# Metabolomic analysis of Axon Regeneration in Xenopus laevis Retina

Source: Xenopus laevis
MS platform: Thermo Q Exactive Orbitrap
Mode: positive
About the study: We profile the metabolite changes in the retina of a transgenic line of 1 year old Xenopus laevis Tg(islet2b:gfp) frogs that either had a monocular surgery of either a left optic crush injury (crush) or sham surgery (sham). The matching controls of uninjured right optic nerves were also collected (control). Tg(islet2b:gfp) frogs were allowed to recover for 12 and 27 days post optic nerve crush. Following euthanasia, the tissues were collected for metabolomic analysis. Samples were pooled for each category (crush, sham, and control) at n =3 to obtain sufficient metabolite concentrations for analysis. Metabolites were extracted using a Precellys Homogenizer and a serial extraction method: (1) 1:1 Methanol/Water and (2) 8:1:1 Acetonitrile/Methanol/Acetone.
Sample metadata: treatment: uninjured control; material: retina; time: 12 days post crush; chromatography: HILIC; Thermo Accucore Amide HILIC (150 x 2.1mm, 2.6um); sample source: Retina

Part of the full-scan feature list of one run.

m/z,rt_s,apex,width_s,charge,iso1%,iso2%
118.1228,6,2.6e6,5,-,-,-
118.0864,6,2.5e6,4,-,-,-
215.1251,6,2.5e6,4,-,-,-
318.2786,6,2.2e6,5,-,-,-
212.1490,6,2.1e6,4,-,-,-
102.1281,6,2.1e6,6,-,-,-
326.3775,6,2.0e6,5,1,25,-
130.1590,6,1.9e6,4,-,-,-
69.0454,6,1.9e6,4,-,-,-
127.1230,6,1.9e6,12,-,-,-
173.0783,6,1.9e6,4,-,-,-
321.1303,6,1.9e6,15,-,-,-
301.0748,6,1.8e6,4,-,-,-
195.1225,6,1.8e6,6,-,-,-
114.1279,6,1.8e6,5,-,-,-
371.0916,6,1.8e6,5,1,30,-
251.1850,6,1.8e6,4,-,-,-
95.0608,6,1.8e6,6,-,-,-
146.9802,6,1.7e6,5,-,-,-
119.1180,6,1.7e6,6,-,-,-
296.2427,6,1.7e6,5,-,-,-
203.1752,6,1.6e6,4,-,-,-
111.0919,6,1.6e6,4,-,-,-
476.3056,6,1.6e6,5,1,20,-
444.3309,6,1.6e6,5,1,27,-
81.0453,6,1.6e6,4,-,-,-
116.1071,6,1.5e6,6,-,-,-
242.2838,6,1.5e6,5,-,-,-
153.1385,6,1.4e6,4,-,-,-
141.1385,6,1.4e6,6,-,-,-
270.2787,6,1.4e6,5,-,-,-
100.1124,6,1.3e6,4,-,-,-
368.4244,6,1.3e6,5,-,-,-
233.0783,6,1.3e6,6,-,-,-
387.0863,6,1.2e6,5,-,-,-
336.2736,6,1.1e6,5,-,-,-
123.0792,6,1.1e6,5,-,-,-
155.1541,6,1.0e6,4,-,-,-
160.1330,6,9.9e5,6,-,-,-
350.1661,6,9.7e5,5,-,-,-
314.3047,6,9.3e5,5,-,-,-
239.1485,6,9.2e5,4,-,-,-
91.0545,6,8.7e5,5,-,-,-
277.0773,6,8.6e5,5,-,-,-
313.3206,6,8.3e5,5,-,-,-
90.0918,6,8.0e5,4,-,-,-
129.1386,6,7.8e5,6,-,-,-
74.0981,6,7.6e5,6,-,-,-
155.1443,6,7.5e5,12,-,-,-
158.1538,6,7.5e5,5,-,-,-
258.2786,6,7.3e5,5,-,-,-
144.1381,6,7.1e5,12,-,-,-
208.1177,6,7.1e5,6,-,-,-
462.2971,6,7.0e5,5,-,-,-
228.2319,6,6.4e5,6,-,-,-
280.2995,6,6.3e5,4,-,-,-
174.1851,6,6.1e5,4,-,-,-
439.2212,6,6.1e5,14,-,-,-
289.1405,6,5.9e5,12,-,-,-
97.0764,6,5.7e5,6,-,-,-
132.0032,6,5.6e5,6,-,-,-
250.2009,6,5.0e5,5,-,-,-
434.2660,6,5.0e5,5,-,-,-
245.1356,6,4.9e5,6,-,-,-
141.1021,6,4.9e5,6,-,-,-
186.1850,6,4.8e5,4,-,-,-
231.1199,6,4.7e5,4,-,-,-
200.2005,6,4.6e5,12,-,-,-
400.3049,6,4.5e5,6,-,-,-
341.2655,6,4.4e5,6,-,-,-
371.2395,6,4.3e5,12,-,-,-
101.1077,6,4.3e5,5,-,-,-
350.3260,6,4.2e5,6,-,-,-
546.3988,6,4.1e5,6,-,-,-
88.0762,6,4.1e5,7,-,-,-
121.9745,6,4.1e5,4,-,-,-
373.2189,6,4.0e5,14,-,-,-
105.1043,6,4.0e5,4,-,-,-
590.4249,6,3.9e5,14,-,-,-
368.2885,6,3.7e5,6,-,-,-
222.1697,6,3.6e5,5,-,-,-
460.2755,6,3.6e5,5,-,-,-
210.1334,6,3.5e5,3,-,-,-
340.2571,6,3.4e5,9,-,-,-
116.1435,6,3.4e5,14,-,-,-
403.1926,6,3.4e5,15,-,-,-
339.1288,6,3.2e5,9,-,-,-
338.1662,6,3.0e5,7,-,-,-
75.0941,6,2.8e5,6,-,-,-
380.2131,6,2.7e5,3,-,-,-
367.2951,6,2.7e5,3,-,-,-
502.3724,6,2.4e5,16,-,-,-
230.2475,6,2.4e5,5,-,-,-
602.2358,6,2.1e5,4,-,-,-
294.2270,6,2.0e5,3,-,-,-
475.2941,6,1.9e5,7,-,-,-
488.3571,7,2.5e6,5,1,27,-
527.2736,7,2.3e6,5,-,-,-
522.3183,7,2.3e6,5,-,-,-
537.3388,7,2.0e6,5,-,-,-
664.4616,7,1.9e6,5,-,-,-
698.4227,7,1.8e6,5,-,-,-
372.2583,7,1.7e6,4,-,-,-
449.2864,7,1.7e6,5,-,-,-
437.2348,7,1.6e6,5,-,-,-
483.2473,7,1.6e6,5,-,-,-
308.2425,7,1.5e6,5,1,14,-
478.2920,7,1.5e6,5,-,-,-
581.3648,7,1.3e6,5,1,51,-
472.3624,7,1.3e6,5,-,-,-
615.3258,7,1.2e6,5,1,33,-
625.3911,7,1.1e6,5,1,23,-
481.2609,7,1.1e6,5,-,-,-
708.4879,7,1.1e6,5,1,45,-
506.3234,7,1.1e6,5,1,44,51
516.3884,7,1.0e6,6,-,-,-
520.3316,7,9.5e5,5,-,-,-
742.4487,7,9.5e5,5,1,40,-
524.3150,7,9.1e5,5,-,-,-
268.2113,7,9.0e5,6,-,-,-
416.2844,7,8.7e5,4,-,-,-
326.2530,7,8.1e5,5,-,-,-
550.3493,7,7.8e5,5,-,-,-
560.4144,7,7.5e5,4,-,-,-
525.2870,7,7.4e5,10,-,-,-
529.2704,7,7.3e5,14,-,-,-
786.4746,7,6.9e5,6,-,-,-
354.2841,7,6.6e5,5,-,-,-
460.3105,7,6.0e5,5,-,-,-
564.3578,7,5.6e5,14,-,-,-
594.3754,7,4.9e5,5,1,47,-
526.4302,7,4.8e5,5,-,-,-
604.4403,7,3.6e5,5,-,-,-
634.4509,7,3.3e5,4,-,-,-
796.5401,7,3.1e5,6,-,-,-
468.3886,7,2.9e5,14,-,-,-
570.4568,7,2.7e5,7,-,-,-
536.3635,7,2.2e5,6,-,-,-
279.0837,8,2.7e6,6,1,19,12
115.1231,8,2.5e6,4,-,-,-
365.1564,8,2.1e6,13,-,-,-
121.0162,8,2.0e6,9,-,-,-
587.2735,8,1.9e6,6,1,29,-
631.2997,8,1.9e6,6,-,-,-
571.2996,8,1.8e6,6,-,-,-
641.3650,8,1.7e6,6,-,-,-
348.3253,8,1.6e6,5,-,-,-
453.2086,8,1.6e6,14,-,-,-
553.3127,8,1.5e6,6,-,-,-
543.2473,8,1.3e6,14,-,-,-
719.3519,8,1.2e6,10,-,-,-
338.2601,8,1.2e6,14,-,-,-
659.3518,8,1.1e6,9,1,50,-
285.3273,8,1.1e6,7,-,-,-
465.2602,8,9.3e5,9,-,-,-
573.2967,8,9.3e5,6,-,-,-
312.3618,8,9.2e5,6,-,-,-
703.3779,8,8.7e5,10,-,-,-
89.1159,8,8.2e5,12,-,-,-
71.0821,8,7.6e5,5,-,-,-
669.4168,8,7.2e5,6,-,-,-
499.2213,8,6.7e5,10,-,-,-
463.3010,8,3.7e5,13,-,-,-
91.0537,8,3.2e5,12,-,-,-
87.6977,8,2.9e5,3,-,-,-
527.2733,12,2.3e6,7,1,36,-
115.1230,12,2.2e6,6,-,-,-
368.4241,12,2.1e6,6,1,25,-
553.3123,12,2.1e6,7,-,-,-
409.1824,12,2.0e6,7,-,-,-
69.0453,12,1.9e6,8,-,-,-
581.3645,12,1.7e6,5,-,-,-
387.0861,12,1.7e6,6,-,-,-
449.2862,12,1.7e6,7,-,-,-
675.3260,12,1.6e6,12,-,-,-
342.1009,12,1.4e6,12,-,-,-
742.4484,12,1.3e6,7,1,45,-
302.2836,12,1.3e6,12,-,-,-
685.3910,12,1.3e6,9,-,-,-
615.3256,12,1.2e6,6,-,-,-
509.2865,12,1.2e6,14,-,-,-
481.2607,12,1.2e6,7,-,-,-
405.0524,12,1.1e6,7,-,-,-
550.3490,12,1.1e6,7,-,-,-
625.3909,12,1.0e6,7,-,-,-
560.4145,12,8.5e5,7,-,-,-
572.3029,12,7.5e5,9,-,-,-
479.0944,12,7.1e5,6,-,-,-
763.3777,12,6.8e5,10,-,-,-
511.0845,12,6.3e5,7,-,-,-
245.1353,12,5.7e5,4,-,-,-
617.3223,12,5.5e5,14,-,-,-
517.3917,12,4.9e5,14,-,-,-
347.1668,12,4.8e5,15,-,-,-
713.4429,12,4.7e5,12,-,-,-
457.1314,12,4.6e5,9,-,-,-
482.4038,12,4.0e5,10,-,-,-
334.2862,12,4.0e5,8,-,-,-
276.2680,12,3.7e5,5,-,-,-
608.3833,12,3.7e5,12,-,-,-
366.2844,12,3.3e5,10,-,-,-
704.3804,12,3.0e5,4,-,-,-
698.4225,14,2.5e6,6,1,40,27
326.3773,14,2.5e6,7,-,-,-
228.2681,14,2.5e6,6,-,-,-
318.2784,14,2.3e6,5,1,24,-
664.4613,14,2.3e6,6,1,40,-
139.1227,14,2.2e6,6,-,-,-
296.2425,14,2.2e6,5,-,-,-
371.0913,14,2.2e6,7,-,-,-
182.1900,14,2.1e6,5,1,20,-
118.1227,14,2.1e6,6,-,-,-
118.0863,14,2.1e6,6,-,-,-
308.2423,14,2.1e6,6,1,15,-
296.2941,14,2.0e6,15,-,-,-
215.1250,14,2.0e6,7,-,-,-
212.1487,14,2.0e6,6,-,-,-
102.1280,14,1.9e6,6,-,-,-
476.3054,14,1.9e6,6,1,32,-
444.3308,14,1.8e6,6,1,32,-
537.3385,14,1.8e6,5,-,-,-
130.1589,14,1.7e6,6,-,-,-
195.1223,14,1.7e6,6,-,-,-
366.2913,14,1.7e6,7,1,23,-
437.2347,14,1.7e6,5,-,-,-
372.2582,14,1.6e6,6,-,-,-
478.2919,14,1.6e6,6,-,-,-
483.2472,14,1.5e6,7,1,37,50
472.3621,14,1.5e6,6,1,28,-
81.0452,14,1.5e6,5,-,-,-
270.2785,14,1.5e6,6,-,-,-
312.2889,14,1.5e6,6,-,-,-
268.2111,14,1.5e6,6,-,-,-
203.1750,14,1.5e6,4,-,-,-
336.2735,14,1.4e6,6,-,-,-
708.4876,14,1.4e6,5,1,41,-
242.2836,14,1.3e6,6,-,-,-
114.1278,14,1.3e6,5,-,-,-
173.0781,14,1.3e6,4,-,-,-
277.1043,14,1.3e6,4,-,-,-
111.0918,14,1.3e6,6,-,-,-
326.2528,14,1.3e6,6,-,-,-
348.3252,14,1.2e6,6,1,26,39
251.1847,14,1.2e6,6,-,-,-
270.3147,14,1.2e6,5,-,-,-
233.0781,14,1.2e6,4,-,-,-
350.1658,14,1.2e6,8,-,-,-
330.3146,14,1.1e6,10,-,-,-
146.9801,14,1.1e6,7,-,-,-
271.1511,14,1.1e6,15,-,-,-
520.3314,14,1.1e6,6,-,-,-
506.3231,14,1.1e6,5,1,48,-
428.3361,14,1.1e6,7,-,-,-
462.2969,14,1.1e6,6,-,-,-
277.0770,14,1.0e6,6,-,-,-
495.0894,14,1.0e6,6,-,-,-
100.1123,14,1.0e6,6,-,-,-
374.3408,14,9.9e5,6,-,-,-
141.1383,14,9.8e5,6,-,-,-
313.3204,14,9.6e5,6,-,-,-
123.0791,14,9.5e5,5,-,-,-
91.0545,14,9.5e5,7,-,-,-
425.2863,14,9.3e5,15,-,-,-
132.0030,14,9.2e5,4,-,-,-
239.1483,14,8.7e5,7,-,-,-
254.2837,14,8.6e5,12,-,-,-
71.0820,14,8.6e5,7,-,-,-
258.2785,14,8.3e5,4,-,-,-
474.2908,14,7.8e5,7,-,-,-
389.2499,14,7.8e5,14,-,-,-
416.2842,14,7.6e5,6,-,-,-
90.0917,14,7.3e5,6,-,-,-
97.0763,14,7.2e5,4,-,-,-
354.2840,14,6.9e5,6,-,-,-
557.1781,14,6.8e5,14,1,33,-
329.1927,14,6.7e5,13,-,-,-
400.3049,14,6.7e5,7,-,-,-
347.1298,14,6.3e5,4,-,-,-
752.5138,14,6.2e5,8,-,-,-
208.1175,14,6.2e5,6,-,-,-
74.0980,14,5.9e5,5,-,-,-
321.2918,14,5.2e5,13,-,-,-
480.2889,14,5.1e5,12,-,-,-
408.3672,14,4.9e5,6,-,-,-
317.0484,14,4.8e5,5,-,-,-
541.2608,14,4.8e5,12,-,-,-
550.6272,14,4.8e5,7,-,-,-
222.1695,14,4.7e5,5,-,-,-
285.2895,14,4.5e5,14,-,-,-
789.3152,14,3.6e5,9,-,-,-
604.4405,14,3.5e5,6,-,-,-
342.2116,14,3.5e5,7,-,-,-
438.3777,14,3.0e5,8,-,-,-
291.2157,14,2.6e5,5,-,-,-
87.7024,14,2.6e5,4,-,-,-
87.7005,14,2.0e5,4,-,-,-
434.2657,15,6.3e5,7,-,-,-
460.2750,15,3.8e5,6,-,-,-
87.7033,15,2.3e5,4,-,-,-
79.9902,26,2.4e6,4,-,-,-
284.2061,26,1.0e6,4,-,-,-
173.0781,26,4.3e5,4,-,-,-
508.3199,26,1.5e5,4,-,-,-
350.3258,26,1.4e5,4,-,-,-
416.2842,27,1.2e6,5,-,-,-
560.4143,27,9.1e5,5,-,-,-
604.4402,27,6.3e5,5,-,-,-
460.3103,27,6.2e5,5,-,-,-
504.3368,27,4.3e5,7,-,-,-
638.4017,27,3.6e5,6,-,-,-
473.3654,27,3.4e5,6,-,-,-
517.3915,27,2.6e5,5,-,-,-
366.2843,27,2.3e5,3,-,-,-
552.3459,27,2.2e5,4,-,-,-
648.4662,27,2.1e5,6,-,-,-
87.7034,27,1.4e5,7,-,-,-
121.0163,29,2.6e6,6,-,-,-
409.1826,29,2.4e6,8,-,-,-
81.0452,29,2.1e6,4,-,-,-
611.3737,29,2.0e6,4,-,-,-
123.0791,29,1.8e6,4,-,-,-
685.3908,29,1.8e6,9,-,-,-
742.4484,29,1.7e6,4,-,-,-
100.1124,29,1.7e6,9,-,-,-
568.3410,29,1.6e6,4,1,26,-
612.3669,29,1.5e6,12,-,-,-
81.9883,29,1.3e6,10,-,-,-
284.3199,29,1.3e6,4,-,-,-
121.9744,29,1.2e6,9,-,-,-
499.2210,29,9.8e5,9,-,-,-
350.1858,29,9.4e5,4,-,-,-
342.3359,29,8.5e5,8,-,-,-
85.0765,29,7.5e5,7,-,-,-
590.4248,29,7.3e5,8,-,-,-
99.0920,29,6.9e5,9,-,-,-
367.2947,29,5.7e5,10,-,-,-
355.1512,29,5.6e5,7,-,-,-
369.4275,29,5.0e5,7,-,-,-
744.4454,29,4.6e5,9,-,-,-
678.4766,29,4.5e5,9,-,-,-
468.3883,29,4.5e5,3,-,-,-
536.3637,29,3.9e5,4,-,-,-
570.4563,29,3.8e5,3,-,-,-
291.2156,29,3.7e5,4,-,-,-
595.3790,29,3.5e5,5,-,-,-
789.3465,29,2.8e5,8,-,-,-
87.7055,29,2.8e5,4,-,-,-
87.7029,29,2.7e5,6,-,-,-
719.3521,30,1.4e6,9,1,38,-
347.1300,30,7.4e5,9,-,-,-
553.3125,32,2.6e6,7,1,50,-
130.1589,32,2.6e6,5,-,-,-
330.3147,32,2.5e6,6,-,-,-
203.1751,32,2.5e6,6,-,-,-
571.2996,32,2.5e6,5,1,27,28
675.3260,32,2.4e6,5,1,36,38
141.1384,32,2.4e6,5,-,-,-
348.3253,32,2.4e6,4,-,-,-
242.2837,32,2.4e6,8,-,-,-
173.0782,32,2.3e6,4,-,-,-
641.3647,32,2.3e6,7,1,42,-
285.3274,32,2.2e6,9,1,25,-
336.2736,32,2.2e6,4,-,-,-
313.3205,32,2.2e6,6,-,-,-
153.1384,32,2.2e6,5,-,-,-
509.2866,32,2.1e6,7,-,-,-
342.1011,32,2.1e6,5,-,-,-
233.0781,32,2.1e6,7,-,-,-
708.4877,32,2.1e6,6,1,47,-
472.3622,32,2.1e6,9,1,39,-
314.3046,32,2.1e6,7,-,-,-
366.2914,32,2.1e6,6,-,-,-
372.2583,32,2.1e6,6,-,-,-
615.3257,32,2.1e6,7,1,28,25
520.3317,32,2.0e6,5,1,22,-
146.9801,32,2.0e6,4,-,-,-
329.1927,32,2.0e6,4,-,-,-
405.0522,32,2.0e6,6,1,23,35
338.2599,32,1.9e6,6,-,-,-
543.2474,32,1.9e6,9,-,-,-
302.2837,32,1.9e6,7,-,-,-
270.3149,32,1.9e6,5,-,-,-
111.0918,32,1.9e6,9,-,-,-
280.2993,32,1.9e6,7,-,-,-
208.1176,32,1.9e6,5,-,-,-
506.3233,32,1.9e6,6,1,50,-
116.1071,32,1.9e6,4,-,-,-
425.2863,32,1.8e6,6,-,-,-
271.1510,32,1.8e6,5,-,-,-
114.1278,32,1.8e6,6,-,-,-
374.3408,32,1.7e6,5,-,-,-
277.0771,32,1.7e6,6,-,-,-
312.3618,32,1.7e6,7,-,-,-
495.0894,32,1.7e6,7,-,-,-
91.0545,32,1.6e6,7,-,-,-
439.2212,32,1.6e6,7,-,-,-
155.1540,32,1.6e6,5,-,-,-
255.1561,32,1.6e6,6,-,-,-
239.1484,32,1.5e6,7,-,-,-
258.2785,32,1.5e6,7,-,-,-
